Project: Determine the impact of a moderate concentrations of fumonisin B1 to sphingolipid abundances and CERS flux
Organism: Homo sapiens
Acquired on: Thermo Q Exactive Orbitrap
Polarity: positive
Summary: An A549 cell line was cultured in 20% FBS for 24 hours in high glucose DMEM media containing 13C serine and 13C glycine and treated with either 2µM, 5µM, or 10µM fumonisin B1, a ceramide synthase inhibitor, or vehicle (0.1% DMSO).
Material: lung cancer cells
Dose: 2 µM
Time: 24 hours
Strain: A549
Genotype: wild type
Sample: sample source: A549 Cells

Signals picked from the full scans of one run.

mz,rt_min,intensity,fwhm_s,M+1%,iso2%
452.744,1.53,4.1e5,14,-,-
674.709,1.53,1.7e5,18,-,-
564.783,1.53,1.6e5,17,-,-
241.177,1.53,1.5e5,20,-,-
550.721,1.53,1.4e5,14,-,-
446.869,1.54,5.7e5,19,-,-
354.798,1.54,3.4e5,15,-,-
472.712,1.54,2.4e5,14,-,-
634.722,1.54,2.4e5,15,-,-
554.716,1.54,2.3e5,13,-,-
712.617,1.54,2.1e5,13,-,-
636.718,1.54,2.0e5,13,-,-
356.795,1.54,1.6e5,13,-,-
444.872,1.55,1.9e6,20,-,-
236.884,1.55,8.3e5,18,-,-
230.938,1.55,7.7e5,24,-,-
504.827,1.55,5.6e5,18,-,-
436.801,1.55,5.5e5,16,-,-
376.845,1.55,4.2e5,17,-,-
412.756,1.55,3.8e5,16,-,-
494.760,1.55,3.6e5,17,-,-
640.795,1.55,3.5e5,20,-,-
438.798,1.55,3.0e5,15,-,-
241.068,1.55,2.5e5,22,-,-
552.719,1.55,2.5e5,15,-,-
496.757,1.55,2.4e5,16,-,-
578.760,1.55,2.2e5,15,-,-
622.741,1.55,1.9e5,17,-,-
716.725,1.55,1.7e5,18,-,-
246.958,1.55,1.6e5,8,-,-
510.862,1.55,1.5e5,17,-,-
238.881,1.56,6.1e5,18,-,-
642.792,1.56,5.8e5,19,-,-
458.849,1.56,5.2e5,20,-,-
434.804,1.56,4.3e5,17,-,-
644.789,1.56,3.5e5,20,-,-
658.766,1.56,2.3e5,17,-,-
428.859,1.56,2.1e5,18,-,-
430.856,1.56,1.8e5,16,-,-
462.843,1.56,1.8e5,19,-,-
